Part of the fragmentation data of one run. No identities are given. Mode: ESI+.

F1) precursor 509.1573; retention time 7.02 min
509.1538|194 507.1894|209 506.1898|206 497.1854|141 492.2104|173 489.1953|156 420.2273|120 337.2711|209 333.1351|126 331.0476|185 324.0865|138 313.1440|170 313.0878|185 300.0842|156 299.0950|297 284.1655|461 282.1526|209 281.0806|999 280.1315|132 273.0659|723 272.0538|485 266.1513|170 265.1458|129 264.1391|185 258.0827|138 257.0733|138 252.0726|123 251.0684|505 244.0613|517 241.0718|126 236.1061|135 216.0645|261 213.0550|182 196.1132|259 189.0580|241 186.0581|120

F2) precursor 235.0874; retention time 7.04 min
235.0845|502 233.0837|90 226.0835|147 224.0795|112 212.0675|251 212.0425|177 211.0193|79 206.9080|96 203.1445|112 203.0655|729 198.0527|87 195.0791|90 193.0446|158 185.0543|82 184.1777|93 184.0953|115 184.0399|685 183.9639|87 183.0814|139 176.0359|90 175.0337|999 173.0333|93 170.0420|175 166.0339|101 161.0393|177 156.0468|156 153.0651|142 107.0850|136 84.9454|71

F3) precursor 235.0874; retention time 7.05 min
235.0842|947 226.0781|69 224.0840|110 221.0795|188 220.1149|78 214.7629|71 213.9557|71 212.0725|545 209.8470|67 207.2584|67 206.0495|123 203.0666|999 194.0535|71 193.0340|61 189.0693|61 187.0504|104 185.0482|84 184.0391|508 183.0803|76 175.1479|69 175.1255|84 175.0334|978 174.8753|61 170.0386|71 166.0268|173 161.1835|56 161.1340|119 157.1152|87 157.0239|138 156.0471|74 153.0285|69 152.0321|65 147.0390|56 140.0324|71 128.9503|61

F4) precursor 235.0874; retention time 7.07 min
235.0861|420 226.0816|165 221.0794|126 215.0756|61 213.1124|53 212.0709|68 205.0594|61 203.0645|999 198.0631|53 196.0446|68 194.0578|168 193.0434|80 191.0242|68 185.0623|80 184.0387|878 183.0851|63 179.0926|56 175.2026|102 175.0722|100 175.0352|391 174.9720|90 170.9608|58 170.0418|109 166.0332|297 165.0205|87 162.0408|63 161.0352|148 152.0291|56 142.0245|66 139.0211|80 134.0113|51 118.0021|87

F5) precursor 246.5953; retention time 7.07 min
235.2494|57 234.7829|60 229.0855|66 226.0878|62 225.0567|66 224.0759|70 222.0810|62 221.9117|53 217.1277|51 214.0446|46 213.0936|92 213.0560|88 212.0419|51 211.0681|49 207.0568|101 205.0547|46 201.0366|77 197.0354|55 190.0568|68 189.0570|999 187.0438|121 186.0248|117 185.0340|57 184.0385|101 183.0269|70 182.0419|66 177.0573|55 175.0387|103 166.0098|46 161.0591|44 160.0242|48 145.0723|46 131.0513|511 118.0438|46 103.0457|44 97.1053|53

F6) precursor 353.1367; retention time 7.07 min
351.1191|620 350.0603|129 349.0627|239 343.6796|163 341.1292|149 335.2599|189 335.1295|176 333.2413|269 331.1038|216 329.0994|212 323.0923|232 317.1059|302 308.0985|355 303.0514|146 299.0954|196 299.0167|129 296.0559|143 295.0814|129 289.0718|309 287.0570|153 285.0526|133 284.0606|266 281.0766|146 280.0693|256 257.0799|193 250.1816|143 243.0631|173 229.0842|199 218.1164|149 211.0737|173 190.0673|222 187.0414|153 161.0961|272 152.0704|166 152.0327|133 134.0591|999

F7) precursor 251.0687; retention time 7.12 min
251.0657|999 245.9437|69 239.1175|141 235.1442|166 235.0504|75 234.1285|89 233.0844|75 233.0677|77 228.0754|77 226.9605|40 216.9516|43 205.0874|63 203.1817|55 196.9488|89 196.0680|135 195.1010|80 195.0726|92 195.0511|37 195.0021|57 190.1158|95 179.0717|60 177.0500|80 166.0833|83 161.1392|72 158.0720|69 137.0625|52 133.9677|75

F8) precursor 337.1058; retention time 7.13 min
337.1021|999 335.1321|99 335.0681|117 334.0882|72 325.2057|69 323.0728|72 320.1581|72 316.0838|135 315.0865|262 308.0912|190 307.1550|84 303.0563|123 297.0974|78 296.0773|99 292.1009|120 284.0912|265 282.0761|304 269.0655|153 267.0482|99 266.9588|72 266.0823|114 255.0990|84 255.0693|75 253.0737|87 243.1026|72 241.0458|75 233.1206|81 221.0433|87 216.0421|72 213.0568|132 209.1024|93 201.1761|78 196.0746|87 188.9817|144 177.0556|102 123.1181|156

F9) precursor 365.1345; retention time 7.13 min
365.1397|999 363.2521|225 363.1980|295 343.2015|145 338.0954|135 337.0710|759 321.0671|260 312.0934|140 298.0705|135 296.0950|140 289.0823|145 281.0817|170 276.0785|160 265.0796|335 264.0679|495 260.0951|180 249.0540|215 244.1706|190 234.0199|210 233.0495|255 231.0592|155 218.0248|155 209.0214|165 198.0725|170 195.0767|185 193.0350|125 179.0012|165 177.0493|170 174.0266|195 171.0800|140 163.1444|145 162.0032|175 145.0051|165 143.0171|445 135.1179|145 91.9344|220

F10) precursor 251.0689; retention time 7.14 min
251.0704|999 249.1133|92 245.9739|29 241.0943|42 235.9428|47 232.0908|42 231.0970|51 229.9965|56 227.9638|51 226.9577|63 220.0720|60 210.9460|38 210.0997|101 208.7867|80 201.0548|38 200.0595|25 199.1157|31 199.0607|45 198.0895|49 196.0024|25 192.9418|42 191.0701|56 186.0966|47 179.0664|54 178.0375|69 177.0403|49 174.1476|83 174.0705|60 154.0230|45 130.0663|40 107.0464|47 105.0343|49

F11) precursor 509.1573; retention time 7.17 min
509.1532|514 507.1691|91 493.2073|82 492.2194|402 474.2086|86 401.1283|86 392.1056|95 386.1031|141 300.0969|85 299.0920|177 282.1528|396 282.0793|253 281.0791|999 280.1333|80 269.0796|121 268.1649|212 266.1578|235 265.0827|217 264.1399|688 259.1016|91 254.0825|80 252.0720|100 251.0701|605 250.1592|99 249.1180|132 246.1308|152 244.1136|85 236.1422|276 235.1376|129 234.1335|99 229.0526|82 213.0548|208 197.1193|100 181.0884|123 180.0834|106 168.0824|138

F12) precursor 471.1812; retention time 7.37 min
471.1826|999 469.3352|506 453.3410|130 452.3217|273 451.3154|382 433.3031|168 415.1237|126 401.1071|127 382.2772|148 381.2794|437 377.1981|186 363.2782|131 363.0894|126 349.0709|281 337.2524|141 297.1488|163 295.1344|113 255.0992|117 242.2871|230 229.0874|536 227.0704|236 203.0683|251 201.1659|264 201.0585|121 189.1613|163 189.0546|558 175.1476|138 175.0417|417 147.1190|204 135.1162|132 133.1001|214 131.0849|166 131.0498|148 121.1005|149 119.0863|115 93.0711|126

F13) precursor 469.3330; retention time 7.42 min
469.3289|627 455.1460|258 452.3194|346 451.3195|266 433.3158|398 419.2176|274 411.2518|416 386.1929|380 381.2846|330 377.6903|186 368.1800|173 351.2689|175 349.0718|307 337.2545|178 269.1224|188 243.1042|805 242.1237|191 229.0887|999 223.1494|191 214.0570|188 213.0549|509 201.1659|227 201.1253|263 201.0558|209 199.1490|243 197.1351|199 189.1656|175 189.0546|568 175.1099|165 175.0373|188 161.1338|359 159.1155|165 147.1170|279 133.0992|212 131.0869|194 117.0709|230

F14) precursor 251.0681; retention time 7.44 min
251.0662|999 248.0493|145 239.1141|122 239.0918|108 237.9953|185 234.1253|131 227.8532|167 227.0732|77 226.9960|77 218.8220|118 217.1922|72 215.1152|118 209.0510|140 208.1198|154 207.1135|95 204.0987|104 204.0527|669 201.0856|81 195.0637|240 190.9625|72 188.0944|99 186.0470|294 181.0383|520 177.0450|127 168.0347|330 164.0306|118 163.0292|511 159.1147|122 145.0179|552 141.0268|127 136.9342|77 134.9394|90 127.0189|158 121.1012|208 93.0652|127

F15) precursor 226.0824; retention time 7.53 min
224.0879|179 221.0740|179 215.0722|171 214.0647|999 213.0563|768 212.0704|224 211.0757|462 203.0621|403 201.0601|194 200.0462|507 199.0278|164 187.0698|157 186.9576|171 186.0672|320 185.0977|209 184.9958|298 184.9658|209 183.0804|179 180.0194|253 176.9831|186 175.0381|679 174.2134|149 173.0154|149 170.0746|164 169.0310|268 162.0111|157 159.0452|216 158.0757|268 155.0483|276 152.0296|231 151.0249|246 141.0441|149 140.0620|171 140.0133|268 135.0382|276 131.0482|500

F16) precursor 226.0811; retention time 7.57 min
214.0623|636 213.0579|999 211.0803|379 203.0559|131 202.9852|106 201.0592|545 199.0783|141 199.0362|222 189.0539|96 187.0768|212 187.0379|232 186.7978|227 186.0709|106 185.1308|116 185.0985|111 185.0589|419 184.1475|101 175.0394|490 173.0536|151 171.0449|101 169.0581|96 168.0745|126 166.0767|101 165.0698|247 163.1502|116 159.0471|328 147.0432|343 144.0227|121 136.9519|116 131.0496|414 130.0802|151 129.0693|101 128.0626|126 116.9827|131 105.8710|151 105.0457|111

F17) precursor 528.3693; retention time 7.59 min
528.3686|999 526.2553|121 509.2566|61 508.2510|90 455.2220|31 452.3315|43 452.1841|29 451.3261|37 440.1763|40 438.2046|88 436.1937|40 433.3057|30 386.1412|32 329.2426|31 327.2391|25 267.1566|29 266.1552|63 258.0818|30 255.1054|26 243.1225|54 242.1207|201 242.0864|26 229.1519|23 229.0927|64 228.1384|25 227.1830|26 226.1254|134 205.1592|25 202.1696|25 189.0487|33 183.1072|26 181.0852|36 144.0877|23 133.1003|27 121.1022|31 119.0855|25

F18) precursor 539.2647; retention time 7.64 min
539.2605|774 537.1635|96 536.2081|157 519.0235|159 476.2132|124 437.1965|146 420.1939|96 419.1832|201 407.1425|146 401.1757|118 393.2088|144 391.1905|124 375.1996|218 299.0930|414 295.1691|135 289.1183|120 282.0871|153 281.0826|999 253.1189|109 245.0859|100 229.0849|124 227.0663|120 221.1330|98 220.1242|105 208.1258|116 199.1167|100 195.1174|109 186.1397|113 185.1336|142 183.1144|159 182.0774|100 175.0730|135 171.1143|94 171.0782|120 161.0614|454 143.0841|161

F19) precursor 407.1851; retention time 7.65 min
407.1848|999 405.2455|226 384.3378|80 378.1270|123 352.1257|233 351.1222|690 341.6783|85 337.0991|241 334.1201|125 333.1160|487 322.1480|83 315.6837|128 307.1011|78 301.0798|148 298.1039|80 291.1032|80 281.1570|80 277.1092|110 272.0350|80 268.0801|78 259.0960|105 245.0769|110 244.1105|95 233.9309|78 229.1607|120 225.0915|130 199.1111|118 197.0986|223 179.0806|93 179.0337|130 175.0357|93 173.0909|83 153.0185|470 151.0392|78 133.0542|90 102.1117|85

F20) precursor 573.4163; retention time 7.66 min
573.4145|999 571.2418|186 570.2278|248 556.4085|120 555.4113|264 527.4139|159 484.3530|100 483.3442|133 472.3497|97 471.3414|113 465.3379|171 436.3329|98 435.3294|129 363.2614|97 361.0658|91 349.1407|122 346.2486|111 345.2367|175 313.1512|463 295.2419|137 288.0868|171 271.0920|89 268.1696|106 259.0938|100 257.0811|100 256.2161|93 243.1745|93 229.0878|182 203.0728|102 201.1684|97 189.0555|204 187.1502|124 163.1189|89 159.1163|117 133.0983|137 119.0911|97

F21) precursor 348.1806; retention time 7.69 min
332.1638|26 305.1381|19 305.0213|38 296.0591|25 278.9075|23 264.1223|18 255.0233|25 247.1189|40 246.1094|61 245.0847|21 245.0451|26 242.0979|20 238.1000|20 235.0844|23 232.1397|19 231.1958|16 230.0971|21 228.0136|25 219.0763|17 218.0721|17 203.0868|21 184.0357|20 183.0759|19 180.0665|187 180.0433|32 177.0420|27 170.1254|107 169.1229|999 161.0397|20 159.0450|20 151.0958|16 146.0694|18 115.0527|18 86.0693|37 86.0235|37 85.0641|389

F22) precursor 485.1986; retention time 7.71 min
485.2002|946 428.1532|55 391.1246|28 389.1034|37 379.1086|24 378.1076|235 377.1036|919 363.0854|42 360.1481|29 309.1448|66 283.1343|206 281.0986|28 269.1156|41 259.0999|32 255.1004|124 243.1207|89 242.1180|471 229.0842|145 217.0850|46 204.0730|26 203.0707|141 201.0568|42 200.1082|160 200.0708|35 190.0581|170 189.0557|999 189.0257|25 188.0751|44 187.0389|41 177.0529|26 175.0375|103 173.0604|46 159.0435|25 131.0508|182 109.1015|34 107.0852|28

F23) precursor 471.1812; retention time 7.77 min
471.1809|999 453.3351|25 415.1213|26 389.0968|35 375.0978|32 363.0829|29 350.0725|57 349.0711|256 334.0359|26 309.1467|93 297.1483|24 283.1364|61 281.1154|39 269.1171|125 256.1070|44 255.1033|126 243.1012|27 241.0887|56 230.0921|23 229.0868|143 217.0838|28 215.0714|42 213.0507|64 203.0693|108 201.0642|22 199.0371|45 190.0575|88 189.0549|885 187.0405|29 176.0428|25 175.0402|258 173.0584|31 159.0441|53 147.0435|68 131.0484|53 119.0827|27

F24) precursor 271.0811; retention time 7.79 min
271.0803|999 267.0773|22 264.0831|25 263.1094|49 263.0780|64 262.2590|27 262.0783|212 261.9828|22 261.0585|28 253.0509|24 252.0564|60 250.1031|30 248.0422|24 244.1029|33 243.0610|24 239.2413|31 238.2400|32 229.9806|34 225.0959|25 222.0685|22 211.0758|44 208.1380|21 202.0917|66 189.0594|28 186.0532|30 177.0518|48 165.0677|28 162.0759|41 159.0398|30 155.0901|30 93.0691|28 91.9820|30

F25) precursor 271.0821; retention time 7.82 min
271.0825|999 262.7558|37 262.3247|46 262.0770|199 257.0818|48 255.0660|42 243.0982|44 239.1257|64 238.1287|38 235.2394|53 229.0879|35 228.0808|35 226.0951|40 225.0918|33 216.0605|37 211.0805|124 210.0676|38 201.0597|55 193.0524|46 185.0473|49 184.0592|68 177.0567|48 172.0506|46 168.0450|66 161.0095|60 136.9266|38 118.9204|73

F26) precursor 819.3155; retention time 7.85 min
509.1858|55 508.1829|279 508.0578|11 507.1796|999 507.1099|31 506.2552|13 506.1986|11 504.1758|14 313.1482|13 266.0883|20 265.0847|178 259.0982|18 229.0893|11

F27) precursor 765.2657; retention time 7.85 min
765.2644|28 620.1884|10 574.2309|11 539.1763|14 533.1882|12 526.2338|11 524.1755|10 510.1731|11 509.1775|49 508.9705|10 508.1818|376 507.1798|999 507.0581|13 506.3718|10 504.1685|41 432.0995|10 416.7711|11 395.4351|12 385.1262|10 369.1375|10 335.0905|11 321.1096|15 313.1531|12 280.0886|17 271.0831|24 266.0925|40 265.1599|11 265.0846|198 262.0652|19 243.1046|21 241.0822|13 229.0932|15 213.1226|11 189.0495|16 159.1152|10

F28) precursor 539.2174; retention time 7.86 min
539.2179|774 537.1880|82 536.3492|23 536.2628|41 523.2181|34 522.2067|54 521.2109|229 507.5059|27 496.3453|22 495.3418|85 482.1770|29 481.1753|27 478.1632|22 401.1119|27 324.0843|27 314.1467|40 313.1420|62 299.0873|61 294.1113|25 282.0851|25 281.0791|164 274.0693|158 273.0598|165 272.0554|999 270.0794|35 258.0797|27 257.0877|22 250.1604|186 249.1491|25 245.0674|80 244.0623|425 241.0852|30 234.1271|89 201.0426|39 193.0966|24 184.0727|32

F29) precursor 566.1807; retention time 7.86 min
566.1805|999 564.2343|55 564.1677|222 512.1833|58 508.1136|62 505.6913|60 396.1821|58 384.1430|81 376.1503|64 361.8003|58 353.1321|180 345.0684|105 337.1025|142 336.1297|206 335.1264|489 324.0851|74 323.0827|55 319.1353|77 314.0961|70 313.1490|124 311.1207|62 310.1129|68 284.1677|70 284.0507|58 283.0500|91 282.1455|54 270.0744|78 269.0770|144 266.1554|82 259.0973|64 251.0688|274 250.1626|82 227.1106|53 226.1208|71 196.1148|68 147.1166|62

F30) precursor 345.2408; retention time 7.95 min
345.2431|999 335.1193|37 328.1665|92 327.1600|371 323.1247|40 303.1606|29 302.1340|33 297.1074|49 293.1467|57 285.1160|33 271.0963|98 269.0853|28 261.1793|122 259.1021|64 244.1771|30 243.1735|744 241.0450|40 239.0681|47 235.0897|34 221.1930|37 213.0587|32 203.1806|29 203.0332|29 195.0515|33 186.0654|34 183.0986|108 181.0701|31 177.0406|46 163.1509|69 147.1199|75 143.0716|77 126.0593|38 125.0569|789 121.1015|35 81.0702|142 81.0309|519

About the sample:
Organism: Citrus sinensis
Mass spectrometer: maXis 4G
Preparation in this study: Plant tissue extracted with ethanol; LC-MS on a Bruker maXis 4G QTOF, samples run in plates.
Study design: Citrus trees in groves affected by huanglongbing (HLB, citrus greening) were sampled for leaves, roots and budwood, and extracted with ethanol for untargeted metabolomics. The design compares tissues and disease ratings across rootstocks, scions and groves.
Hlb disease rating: 4
Material: Roots
Strain: Parson Brown
Health: Sick
Genotype: rootstock: Sour Orange
Data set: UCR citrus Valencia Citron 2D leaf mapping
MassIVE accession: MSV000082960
